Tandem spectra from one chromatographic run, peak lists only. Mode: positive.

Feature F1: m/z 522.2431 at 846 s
<mz_array>448.2517 449.1637 466.2489 503.3045 504.5321 505.2289 506.5339</mz_array>
<intensity_array>5 100 11 3 10 47 2</intensity_array>

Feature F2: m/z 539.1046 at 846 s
<mz_array>117.0110 147.0218 239.0487 337.0264 393.0896 509.0932 539.1041</mz_array>
<intensity_array>100 5 2 5 19 11 10</intensity_array>

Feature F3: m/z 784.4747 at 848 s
<mz_array>92.0196 99.0146 145.9984 184.0760 217.9893 225.1066 234.2087 296.2415 303.3726 337.0210 353.2735 360.7486 368.2304 455.7717 497.2253 704.3574 766.3540</mz_array>
<intensity_array>4 4 4 11 5 4 5 5 5 6 4 4 100 4 6 5 19</intensity_array>

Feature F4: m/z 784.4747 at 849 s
<mz_array>280.2847 325.1938 368.2307 401.2478 409.3086 443.8928 449.2353 479.7441 487.4088 489.3214 558.9489 612.3879 707.0089 721.3663 728.3730 740.1958 766.3236 767.4705</mz_array>
<intensity_array>19 4 88 3 3 4 8 3 8 3 5 3 3 4 100 3 31 45</intensity_array>

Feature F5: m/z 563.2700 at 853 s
<mz_array>331.1830 369.2710 387.3196 420.2454 433.1932 434.1922 465.2520 507.2631 510.5241 517.4260 518.3025 519.3534 527.7336 528.5405 545.4580 546.5075 551.8094 554.4285</mz_array>
<intensity_array>16 22 9 7 12 10 12 91 8 13 100 7 7 6 48 24 6 6</intensity_array>

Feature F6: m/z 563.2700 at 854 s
<mz_array>331.0934 369.2061 387.2021 434.2242 447.3619 465.3100 500.4807 503.2014 507.2328 508.0119 515.5068 517.3898 518.2782 521.2858 524.0378 527.5989 545.2904 546.3434</mz_array>
<intensity_array>11 34 13 19 13 13 12 12 100 5 9 27 99 9 6 10 63 19</intensity_array>

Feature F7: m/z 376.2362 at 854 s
<mz_array>97.1180 116.0043 117.0110 136.0066 147.0217 147.0580 149.9482 151.0167 165.0335 242.0182 244.9985 297.1265 301.1806 321.0314</mz_array>
<intensity_array>14 16 68 15 59 37 17 37 25 15 50 100 15 85</intensity_array>

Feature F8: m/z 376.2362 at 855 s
<mz_array>175.1151 209.1419 244.9907 260.2589 275.2845 292.1360 297.1291 313.2719 318.2209 320.3875 321.1927 331.2807 333.1578 344.3189 347.2125 358.3176 359.3015 360.1917</mz_array>
<intensity_array>6 11 6 14 10 6 19 19 12 25 57 44 8 7 6 58 100 8</intensity_array>

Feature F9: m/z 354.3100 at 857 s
<mz_array>103.0762 116.0536 214.7800 286.0235 318.2426 321.1590</mz_array>
<intensity_array>84 9 6 7 100 5</intensity_array>

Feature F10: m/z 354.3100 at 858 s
<mz_array>165.0546 175.1353 253.1759 263.3152 267.0423 281.2493 282.7444 294.2493 296.3559 298.2538 300.2236 308.2765 309.1663 318.3270 319.1970 322.1897 336.2088 337.2848</mz_array>
<intensity_array>4 25 4 4 5 3 9 6 7 7 3 10 4 100 5 8 41 50</intensity_array>

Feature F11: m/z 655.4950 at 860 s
<mz_array>279.2965 320.2400 358.1937 422.4410 451.4539 455.1025 467.2678 511.3843 523.1625 539.5490 595.2637 596.3519 599.3704 605.8635 637.4570 638.3195 639.4488 646.7997</mz_array>
<intensity_array>15 22 34 13 76 10 14 11 11 31 52 15 35 16 39 100 17 14</intensity_array>

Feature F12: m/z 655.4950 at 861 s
<mz_array>320.3042 321.2691 358.1847 450.3339 451.4485 539.3760 595.2103 596.2615 599.2872 612.3259 619.3111 620.4271 623.2353 637.3929 638.3243 644.0229 646.4180 653.6373</mz_array>
<intensity_array>7 9 50 13 60 24 67 25 15 8 8 10 7 23 100 13 20 15</intensity_array>

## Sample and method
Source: Mus musculus
MS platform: LTQ Orbitrap Velos
Preparation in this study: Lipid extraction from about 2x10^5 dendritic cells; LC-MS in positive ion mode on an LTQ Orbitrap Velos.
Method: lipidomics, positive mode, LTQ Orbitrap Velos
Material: dendritic cells
Time: 24 h
Treatment: West Nile virus wild type (WNV-NY)
Title: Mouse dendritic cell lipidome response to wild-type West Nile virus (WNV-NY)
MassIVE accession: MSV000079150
